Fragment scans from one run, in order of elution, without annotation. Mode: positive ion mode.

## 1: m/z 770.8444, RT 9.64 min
148.938 3
158.964 25
160.967 3
200.955 4
216.921 3
218.924 3
226.951 100
227.950 5
228.958 3
294.938 5
362.922 12
430.910 7
499.413 3
634.855 2
702.626 3
702.665 3
704.637 4
768.525 3

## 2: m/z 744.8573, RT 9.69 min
134.020 4
152.044 4
158.963 11
200.954 100
202.951 5
216.919 4
220.116 4
226.950 23
268.943 5
270.949 5
270.978 12
284.819 4
306.925 4
335.212 5
336.921 36
404.899 12
472.902 7
673.615 7

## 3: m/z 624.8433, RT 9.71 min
158.962 22
200.953 15
204.974 6
216.921 29
218.919 9
226.950 49
311.288 10
393.982 11
475.995 8
540.004 20
555.447 6
558.017 7
621.466 8
621.496 15
621.919 8
622.023 100
622.506 8
623.029 33

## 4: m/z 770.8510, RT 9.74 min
140.049 2
158.964 16
200.951 4
226.892 4
226.952 100
227.923 2
227.952 4
294.931 4
301.203 2
362.922 13
404.925 2
430.918 4
573.522 3
669.466 2
699.544 2
702.512 2
702.609 2
702.650 4

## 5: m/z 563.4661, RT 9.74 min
107.972 5
158.963 41
162.050 5
195.179 5
200.949 6
226.952 100
253.261 6
289.915 5
560.449 5
560.522 8
561.394 10
561.454 10
563.466 17

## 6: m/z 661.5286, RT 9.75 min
151.028 5
167.078 6
174.957 5
216.919 12
218.924 6
225.061 6
226.947 7
527.389 11
559.477 5
560.474 6
594.498 7
658.483 11
658.533 9
658.601 8
659.443 6
659.518 20
659.571 13
661.535 100

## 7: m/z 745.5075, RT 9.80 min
135.004 7
158.963 9
200.952 100
226.953 21
269.972 6
270.976 12
294.937 7
336.927 41
362.926 8
404.912 19
607.453 7
675.582 10
685.432 12
686.354 6
686.421 10
686.445 14
743.604 6
743.640 9

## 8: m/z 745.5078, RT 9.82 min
135.002 8
200.953 100
226.952 21
251.127 8
270.958 12
270.979 9
336.935 23
404.923 8
472.906 6
601.441 6
603.455 6
611.501 6
685.381 10
685.448 36
686.354 8
686.428 14
743.539 6
743.690 6

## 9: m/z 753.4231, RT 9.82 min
135.007 1
176.049 2
216.919 5
226.950 4
412.859 2
551.387 1
615.502 3
618.547 2
685.200 3
685.273 4
685.323 9
685.435 100
686.434 39
687.354 2
687.439 13
688.423 2
726.456 2
727.470 3

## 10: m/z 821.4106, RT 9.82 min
158.963 3
174.957 2
216.914 2
226.953 5
270.958 2
420.902 2
685.159 2
685.266 6
685.322 9
685.435 100
686.202 2
686.267 2
686.442 44
687.446 13
688.440 3
704.459 2
726.466 2
739.594 2

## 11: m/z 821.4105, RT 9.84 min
157.087 2
158.964 8
200.956 6
216.917 5
226.920 4
226.954 15
239.099 2
270.983 2
490.872 2
685.293 5
685.437 100
686.327 4
686.444 36
687.441 14
688.437 5
726.456 3
739.537 3
819.637 2

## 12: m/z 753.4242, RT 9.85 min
158.959 6
184.072 4
200.951 4
216.922 19
218.915 6
226.952 15
685.238 4
685.289 7
685.437 100
686.276 7
686.340 7
686.439 43
687.438 12
688.445 7
703.454 5
710.402 4
726.454 4
751.580 4

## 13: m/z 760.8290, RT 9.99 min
153.050 6
158.965 18
182.081 6
200.925 11
200.954 16
201.953 7
216.923 60
218.915 16
226.951 100
227.950 6
294.938 10
336.929 7
352.871 12
352.898 23
354.900 9
362.914 12
420.871 6
515.406 6

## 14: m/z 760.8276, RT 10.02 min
101.073 8
158.935 10
158.967 27
200.954 21
209.112 9
216.923 66
226.955 100
227.951 10
284.905 8
294.936 9
352.900 15
354.899 6
362.932 11
420.828 6
420.879 7
555.450 12
757.664 7
758.561 7

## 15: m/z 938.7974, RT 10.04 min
135.004 7
158.964 28
200.949 25
226.952 100
270.983 18
291.139 6
294.944 13
336.925 16
352.261 7
362.929 33
404.920 8
430.906 22
463.903 7
530.833 10
532.892 10
540.892 8
601.510 7
634.859 9

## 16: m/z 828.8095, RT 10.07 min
158.961 17
162.093 7
200.948 12
216.920 32
218.921 14
223.096 6
226.950 100
227.952 8
270.962 7
284.913 7
294.926 15
336.927 10
352.894 16
362.931 25
420.884 28
422.879 6
430.850 7
488.859 9

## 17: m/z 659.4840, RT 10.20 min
139.034 7
158.961 9
216.927 4
226.946 7
237.117 4
318.925 4
435.070 4
495.239 4
589.506 6
591.341 5
591.492 100
592.498 62
593.478 8
627.546 5
642.553 5
657.355 4
657.566 10
657.624 7

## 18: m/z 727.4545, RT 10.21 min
158.948 5
216.909 5
226.945 6
591.268 5
591.303 5
591.399 5
591.495 100
592.399 4
592.496 36
593.493 9
685.324 8
685.436 64
686.442 31
687.369 6
687.455 10
725.542 4
725.591 5
725.691 5

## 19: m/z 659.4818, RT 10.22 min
195.104 3
209.110 3
226.951 6
301.209 6
310.903 2
363.276 2
375.218 2
375.252 2
589.470 3
591.282 4
591.326 3
591.491 100
592.402 3
592.498 43
593.504 10
657.454 3
657.540 4
657.585 3

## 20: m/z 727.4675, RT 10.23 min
158.962 9
200.947 3
226.948 11
296.297 3
336.914 4
588.513 5
591.426 16
591.492 100
592.398 5
592.501 50
593.434 5
593.484 8
685.301 6
685.437 44
686.433 30
687.429 6
725.578 6
725.690 4

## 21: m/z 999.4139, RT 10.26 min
158.963 17
200.946 3
216.920 6
218.920 3
226.953 100
227.943 4
227.965 5
243.950 3
256.964 3
268.970 3
294.934 8
352.910 4
362.926 19
404.926 3
422.871 3
430.916 6
447.902 3
605.389 3

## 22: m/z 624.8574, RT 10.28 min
158.968 7
200.954 20
216.924 19
218.918 8
226.953 30
282.984 6
336.961 5
350.172 4
393.969 6
415.975 4
455.997 5
477.987 7
539.985 9
540.039 5
558.014 6
621.917 7
622.032 100
623.036 19

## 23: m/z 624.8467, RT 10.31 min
158.963 33
200.956 16
206.971 6
216.885 6
216.923 43
217.928 9
226.952 44
268.939 6
312.304 6
340.350 10
455.978 6
476.004 11
477.989 11
539.939 9
540.014 17
621.880 10
622.030 100
623.038 23

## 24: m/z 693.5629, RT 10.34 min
158.959 29
200.948 22
216.922 28
218.916 23
226.954 100
264.275 8
281.094 6
294.943 10
348.990 7
352.897 10
354.901 8
362.940 7
505.408 7
691.137 8
691.582 18
691.624 18
691.675 17
693.563 74

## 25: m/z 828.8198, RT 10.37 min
158.968 14
200.950 17
216.921 41
218.916 26
226.952 100
284.918 7
294.935 9
336.932 13
352.898 19
354.965 7
404.905 8
420.882 23
422.856 10
422.894 9
430.920 10
437.196 7
591.491 9
625.490 7

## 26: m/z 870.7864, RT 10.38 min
158.959 9
200.955 21
216.927 7
218.919 6
226.898 7
226.953 100
260.947 6
294.933 6
305.032 6
336.925 7
362.918 12
378.319 5
378.915 7
392.887 6
394.900 6
430.912 18
498.897 9
669.155 5

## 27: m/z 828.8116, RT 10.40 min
158.957 16
184.075 7
200.949 10
216.921 34
218.914 16
226.951 100
284.972 7
293.176 7
294.943 7
336.928 14
352.900 23
354.895 6
362.918 14
420.881 13
422.861 7
430.904 8
591.436 8
693.524 8

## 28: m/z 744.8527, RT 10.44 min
107.973 5
135.003 7
158.968 14
200.952 100
226.952 28
268.945 5
268.977 5
270.980 19
336.872 5
336.928 38
404.917 13
540.899 5
675.610 6
678.604 16
679.573 6
741.623 5
741.655 5
742.638 5

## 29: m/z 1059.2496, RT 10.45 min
158.960 12
200.953 7
216.927 16
226.952 100
239.095 6
294.939 10
336.901 6
352.893 9
362.928 18
430.913 19
447.897 14
566.900 6
582.889 6
608.888 6
626.826 6
702.861 7
719.844 6
1059.244 28

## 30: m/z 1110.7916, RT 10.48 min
135.004 11
226.950 100
294.936 25
295.012 7
338.967 7
352.893 7
362.918 56
430.908 50
431.906 7
498.904 28
540.886 6
559.151 7
566.890 25
634.880 10
702.819 7
702.877 9
770.856 11
838.821 7

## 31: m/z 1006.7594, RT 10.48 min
158.965 12
200.947 13
216.928 15
226.953 100
227.957 6
270.976 8
294.941 6
336.905 6
336.932 10
362.925 25
394.891 13
404.905 13
420.864 7
430.916 37
462.880 10
566.899 6
598.867 7
838.808 6

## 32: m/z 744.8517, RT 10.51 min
135.001 13
200.952 100
216.933 7
226.955 25
265.954 7
268.946 5
270.927 6
270.974 24
336.923 18
404.905 9
605.387 5
605.444 5
606.512 7
678.559 10
678.608 14
679.581 5
741.549 6
741.642 7

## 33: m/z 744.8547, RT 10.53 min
135.004 12
158.967 8
200.953 100
216.930 8
226.949 12
268.951 9
269.994 5
270.979 14
336.922 26
404.915 6
605.504 6
606.525 5
674.625 6
678.576 8
678.622 11
679.604 6
741.595 5
742.614 5

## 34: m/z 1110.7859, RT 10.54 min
158.962 12
200.954 18
222.976 7
226.906 17
226.949 100
228.940 7
294.943 13
336.906 6
362.925 49
363.932 6
430.827 6
430.914 81
498.832 7
498.901 46
499.897 6
566.895 35
634.863 15
702.839 12

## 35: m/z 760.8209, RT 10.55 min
135.002 8
158.963 27
200.954 34
209.107 7
211.092 9
216.925 34
217.925 7
218.919 20
226.950 100
270.957 9
284.861 8
284.896 8
286.009 7
336.924 10
352.896 13
362.919 9
422.883 7
757.628 12

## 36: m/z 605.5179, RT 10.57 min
135.002 6
158.969 11
190.915 6
195.110 6
200.903 7
200.951 100
226.957 11
243.946 6
247.131 5
256.223 6
336.932 5
602.568 5
603.421 6
603.537 19
605.515 12

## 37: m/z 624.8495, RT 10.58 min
158.961 19
176.062 8
200.954 11
216.923 40
218.918 15
226.947 37
236.237 13
269.992 6
270.977 7
455.984 7
477.982 8
539.999 14
541.012 7
558.005 9
621.806 8
621.965 16
622.028 100
623.033 27

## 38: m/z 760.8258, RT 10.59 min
158.964 32
200.951 27
209.113 6
216.919 34
218.915 26
226.952 100
284.914 5
294.944 7
307.167 5
336.894 8
336.922 12
352.891 22
404.913 6
420.883 11
489.850 6
691.514 5
693.542 14
758.667 6

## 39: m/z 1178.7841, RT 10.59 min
158.960 13
216.926 10
226.951 100
294.930 8
362.879 8
362.928 29
420.881 10
430.842 10
430.864 11
430.915 69
498.900 49
566.873 23
566.896 25
634.880 22
702.876 21
770.795 9
770.861 12
838.845 12

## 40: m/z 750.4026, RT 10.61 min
158.962 5
200.956 4
216.920 6
226.951 26
270.972 11
343.223 4
616.550 12
617.553 6
686.644 5
709.381 100
710.271 7
710.387 46
711.164 5
711.379 66
712.267 4
712.387 15
713.378 5
748.595 4

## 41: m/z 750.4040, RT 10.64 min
158.961 12
200.955 11
216.922 7
226.950 27
270.982 15
616.534 20
616.565 26
617.558 9
653.310 5
686.626 6
709.242 6
709.293 16
709.378 100
710.285 6
710.388 32
711.384 49
712.307 5
712.376 20

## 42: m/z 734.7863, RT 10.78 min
134.999 6
139.034 6
158.963 24
183.071 4
200.953 14
226.950 100
227.959 5
243.936 4
268.934 4
270.951 3
270.982 5
294.930 4
324.891 5
352.871 4
362.917 9
668.580 5
691.519 4
732.605 4

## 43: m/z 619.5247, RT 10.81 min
158.963 6
179.967 6
213.002 6
226.952 17
265.270 6
290.971 7
329.959 6
351.941 6
413.999 6
477.986 11
540.016 28
557.913 7
557.991 9
616.530 13
617.416 8
617.496 10
617.543 20
619.520 100

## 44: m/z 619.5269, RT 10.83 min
153.052 5
181.046 6
353.949 6
455.980 7
476.015 5
477.987 14
538.236 5
540.001 29
541.019 5
558.015 9
616.531 6
616.568 9
617.441 7
617.489 10
617.570 9
619.523 100

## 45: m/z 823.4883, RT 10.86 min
154.978 4
158.915 4
158.963 100
160.968 4
162.044 3
226.950 63
227.955 3
443.136 3
619.357 7
619.444 6
619.530 26
620.470 4
620.529 19
687.643 3

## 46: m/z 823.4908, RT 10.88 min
158.926 12
158.965 100
175.037 4
209.070 3
226.949 59
257.132 3
293.204 3
421.329 4
569.384 3
619.522 34
620.531 17
621.542 6

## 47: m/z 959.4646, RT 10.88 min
158.965 37
159.968 1
214.094 1
226.951 100
227.944 1
228.941 1
239.139 1
294.890 1
294.932 13
362.875 1
362.909 2
365.137 1
430.919 1
552.985 1
619.483 2
619.519 4
620.521 2
957.809 1

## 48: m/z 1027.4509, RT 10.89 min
118.977 2
158.963 14
159.954 1
226.951 100
227.933 1
264.999 1
281.141 1
294.939 12
296.961 1
362.928 8
430.916 2

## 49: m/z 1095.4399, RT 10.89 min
158.966 12
226.952 100
227.953 8
228.956 2
231.103 1
244.061 1
294.940 12
362.925 21
363.925 3
430.906 11
498.894 2
619.513 2
694.792 1

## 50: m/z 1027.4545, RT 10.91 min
158.929 1
158.964 14
226.890 3
226.949 100
227.950 3
228.946 1
294.935 6
362.927 12
430.890 6
471.365 1
556.877 1
658.609 1

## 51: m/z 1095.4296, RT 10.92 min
158.963 15
162.049 2
180.919 2
226.877 2
226.951 100
227.945 6
294.932 8
336.925 2
362.924 24
404.908 2
406.911 2
420.893 4
430.883 8
430.913 12
431.952 2
498.906 2
619.500 2
626.857 3

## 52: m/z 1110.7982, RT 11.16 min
158.965 10
226.950 100
227.951 5
294.938 11
298.020 6
362.923 43
430.915 68
431.917 7
447.911 8
498.879 15
566.819 13
566.892 32
634.881 25
702.808 6
702.866 16
770.844 10
838.856 7
906.829 6

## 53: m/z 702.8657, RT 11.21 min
158.963 28
159.967 1
226.871 2
226.950 100
227.952 8
228.957 2
291.977 1
294.935 6
362.928 9
364.889 1
430.901 4
633.420 2
633.530 10
634.499 3
634.545 4
635.517 1
699.614 1
700.583 1

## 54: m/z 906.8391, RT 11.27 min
158.968 20
161.019 2
216.925 2
226.951 100
227.958 3
228.955 2
293.137 2
294.937 14
298.021 2
362.844 2
362.926 39
363.936 4
430.912 31
431.907 3
498.898 7
499.882 2
566.878 2
619.532 2

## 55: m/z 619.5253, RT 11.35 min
158.962 42
213.010 77
264.274 47
269.895 44
270.978 51
280.992 58
291.898 38
393.964 63
413.975 48
416.976 46
441.978 40
477.982 52
540.003 100
558.016 79
617.574 38
619.528 63

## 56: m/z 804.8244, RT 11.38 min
158.962 13
226.952 100
268.942 5
270.982 7
294.940 20
362.867 6
362.930 37
363.910 5
430.905 27
447.892 5
461.886 5
494.947 6
498.884 6
517.461 5
566.884 5
671.636 7
801.657 6
802.698 5

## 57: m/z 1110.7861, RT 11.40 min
158.962 11
226.950 100
294.941 30
298.015 6
362.844 6
362.927 42
363.931 7
401.921 5
430.911 75
431.914 6
498.895 41
566.888 27
634.889 16
702.864 14
770.806 8
838.772 6
838.840 7
906.833 5

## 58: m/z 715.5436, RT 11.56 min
137.015 4
158.962 12
226.948 19
243.944 5
309.983 4
329.208 4
329.235 4
615.534 4
644.572 15
645.597 12
646.610 9
647.408 5
647.477 21
647.552 100
648.555 53
649.499 5
649.561 15
713.677 4

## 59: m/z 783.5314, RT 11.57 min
135.005 4
158.965 15
211.099 4
226.951 28
243.943 6
294.936 4
362.926 4
487.230 4
644.587 10
645.597 6
646.603 4
647.413 6
647.557 100
648.447 8
648.564 35
649.566 14
650.578 4
716.633 5

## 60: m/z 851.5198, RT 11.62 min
158.963 98
159.929 5
226.951 100
647.448 5
647.556 56
648.518 14
648.563 30
649.555 5

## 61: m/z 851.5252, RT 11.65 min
158.965 100
226.881 4
226.952 52
266.189 3
390.923 3
644.589 4
647.419 3
647.552 30
648.561 12
649.560 8
848.764 4

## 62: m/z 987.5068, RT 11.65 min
158.964 32
226.952 100
227.957 3
228.950 2
294.940 15
295.935 1
299.116 1
300.062 1
362.927 2
647.573 2

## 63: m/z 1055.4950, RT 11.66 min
158.964 10
226.951 100
227.953 2
228.957 1
282.939 1
294.940 11
296.937 1
355.085 1
358.942 2
359.160 1
362.925 11
363.921 1
430.919 2
515.845 1
647.528 2
647.564 1

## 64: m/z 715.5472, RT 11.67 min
226.950 1
329.245 6
403.275 2
644.532 1
644.587 3
645.514 1
645.608 2
647.559 100
648.564 39
649.502 5
649.568 11
713.640 1

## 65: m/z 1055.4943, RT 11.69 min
158.963 14
226.885 3
226.952 100
227.952 4
228.956 2
294.936 13
298.019 1
356.075 1
358.019 1
359.031 1
362.923 14
363.949 1
430.911 2
447.907 3

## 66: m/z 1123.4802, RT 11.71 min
158.963 12
200.958 3
226.882 3
226.951 100
227.956 5
259.020 2
294.940 8
312.046 2
362.925 29
363.937 3
379.915 2
430.906 10
431.223 2
447.835 2
447.895 2
498.893 6
647.562 3
785.042 2

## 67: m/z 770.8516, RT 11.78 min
158.963 20
179.061 1
200.968 1
226.951 100
227.916 1
227.958 4
228.951 2
294.935 5
295.940 1
339.199 1
362.925 16
363.921 3
430.917 9
498.885 1
647.578 1
668.576 1
700.654 2

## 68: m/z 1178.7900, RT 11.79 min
158.965 10
226.951 100
270.974 15
294.911 10
298.023 8
362.927 61
379.912 7
430.913 56
498.786 7
498.901 40
499.906 7
566.778 8
566.891 43
634.886 26
702.865 31
770.860 14
838.823 10
838.889 8

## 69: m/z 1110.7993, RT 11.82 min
158.963 6
226.905 8
226.950 100
243.945 7
294.938 23
352.898 7
362.894 36
362.927 84
363.923 11
430.911 92
432.922 10
498.897 57
566.893 42
634.826 11
634.887 21
648.547 6
702.877 19
770.848 11

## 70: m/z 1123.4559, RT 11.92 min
158.963 9
226.951 100
227.945 5
228.928 2
294.931 10
360.990 2
362.877 4
362.927 38
379.909 2
430.865 2
430.918 17
498.854 2
498.908 4
515.891 3
647.555 4
652.907 2
845.100 2
855.807 2

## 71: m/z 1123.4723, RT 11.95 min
158.963 17
226.898 3
226.951 100
227.951 8
294.896 3
294.937 16
362.927 41
363.920 2
364.944 3
430.866 3
430.918 13
431.922 3
447.890 4
498.822 2
498.895 5
515.898 5
648.577 4
651.873 2

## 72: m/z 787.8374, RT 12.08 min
107.966 8
158.963 29
176.065 7
200.953 14
226.953 100
227.952 8
243.942 60
270.972 8
294.928 7
311.931 6
362.928 19
378.912 8
379.918 14
447.889 13
648.530 12
648.570 16
649.574 9
721.658 9

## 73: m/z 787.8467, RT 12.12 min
158.960 23
176.067 6
200.944 11
226.949 100
243.936 32
244.984 7
294.939 10
311.930 10
312.042 6
312.923 7
336.936 6
362.913 15
378.907 7
379.915 7
380.964 6
447.905 16
649.561 9
785.677 7

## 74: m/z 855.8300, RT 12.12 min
158.966 21
200.952 10
216.920 6
226.952 100
227.952 6
243.938 19
310.925 7
311.931 9
336.932 6
362.924 11
378.896 6
379.912 7
430.904 6
430.944 6
446.912 6
447.863 8
447.909 8
489.300 7

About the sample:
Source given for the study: animalia
Instrument: maXis
Preparation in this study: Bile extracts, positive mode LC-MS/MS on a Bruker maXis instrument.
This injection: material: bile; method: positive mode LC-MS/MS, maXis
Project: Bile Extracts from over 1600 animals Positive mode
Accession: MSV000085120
